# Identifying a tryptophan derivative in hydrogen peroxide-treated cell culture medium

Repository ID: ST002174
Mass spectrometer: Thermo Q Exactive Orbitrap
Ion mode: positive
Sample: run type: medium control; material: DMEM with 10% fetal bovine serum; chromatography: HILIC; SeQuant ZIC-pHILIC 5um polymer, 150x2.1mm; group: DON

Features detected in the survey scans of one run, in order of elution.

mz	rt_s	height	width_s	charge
182.2140	556	2.1e5	17	-
136.0464	556	2.1e5	16	-
165.0155	556	1.9e5	16	-
212.0379	556	1.9e5	18	-
116.0943	556	1.8e5	7	-
98.0716	556	1.5e5	6	-
385.1356	556	1.2e5	16	-
129.1023	556	9.6e4	16	-
123.0554	556	8.8e4	58	-
112.0872	556	8.6e4	71	-
266.0753	556	8.5e4	14	-
143.0813	556	6.8e4	14	-
97.0763	556	5.3e4	14	-
150.0580	556	4.7e4	28	-
101.0712	556	4.7e4	10	-
322.1858	556	4.5e4	11	-
146.1649	556	4.3e4	73	-
194.1016	556	4.1e4	17	-
126.0662	556	4.0e4	23	-
288.2019	558	2.0e5	17	1
229.1538	558	1.8e5	16	-
130.9665	558	6.8e4	47	-
297.1910	558	6.5e4	13	-
256.0805	558	4.8e4	14	-
177.0868	558	4.5e4	17	-
300.6442	558	4.3e4	36	-
186.1233	558	4.0e4	34	-
192.1555	559	3.9e5	18	-
192.0602	559	3.8e5	9	-
363.1538	559	3.7e5	13	-
101.0697	559	2.4e5	17	-
136.1039	559	1.9e5	18	-
173.0812	559	1.9e5	17	-
212.1494	559	1.8e5	14	-
165.0921	559	1.7e5	14	-
386.1562	559	1.6e5	10	-
194.0839	559	1.0e5	11	-
191.1109	559	9.8e4	16	-
286.1026	559	8.9e4	23	-
124.0413	559	8.7e4	49	-
190.1068	559	8.1e4	40	-
123.0691	559	7.5e4	14	-
180.0441	559	7.4e4	62	-
107.0494	559	6.0e4	12	-
294.1802	559	6.0e4	13	-
401.1008	559	5.7e4	22	-
383.2081	559	5.7e4	10	-
109.0651	559	5.6e4	18	-
174.1258	559	5.4e4	15	-
181.9022	559	5.1e4	17	-
175.0574	559	4.9e4	14	-
188.0701	559	4.8e4	15	-
145.1307	559	4.6e4	17	-
106.0654	559	4.0e4	11	-
166.0971	559	3.9e4	19	-
98.0782	561	4.1e5	15	-
121.0650	561	3.9e5	14	-
183.0781	561	2.8e5	18	1
393.1679	561	2.8e5	15	1
223.1068	561	2.2e5	11	-
144.0961	561	1.5e5	17	-
137.0595	561	1.4e5	14	-
260.0575	561	1.3e5	17	-
103.0546	561	1.1e5	14	-
403.1950	561	8.9e4	15	-
233.1342	561	8.5e4	11	-
129.0916	561	7.8e4	16	-
220.0362	561	7.7e4	17	-
131.1179	561	7.3e4	15	-
197.1642	561	5.9e4	29	-
129.0642	561	5.7e4	17	-
213.0937	561	5.4e4	33	-
270.0846	561	5.2e4	18	-
439.1265	561	5.1e4	9	-
137.0726	561	5.0e4	13	-
582.1738	561	4.9e4	13	-
534.2530	561	4.7e4	47	-
185.0881	561	4.3e4	19	-
172.1522	561	4.2e4	30	-
592.2016	561	4.0e4	13	-
192.1575	562	3.5e5	9	-
373.1812	562	2.2e5	14	1
236.0714	562	2.2e5	23	-
212.0395	562	1.9e5	14	-
165.0163	562	1.7e5	7	-
136.1050	562	1.6e5	10	-
165.0937	562	1.5e5	11	-
164.0702	562	8.6e4	17	-
206.0806	562	7.2e4	11	-
190.1010	562	6.2e4	14	-
174.1274	562	6.0e4	11	-
174.0428	562	5.9e4	14	-
248.1240	562	5.0e4	23	-
184.0728	562	4.1e4	16	-
156.0740	564	4.1e5	15	-
192.2525	564	8.4e4	18	-
123.0191	564	7.5e4	16	-
566.1968	564	5.6e4	13	-
364.1570	564	5.5e4	13	-
123.0684	564	5.2e4	17	-
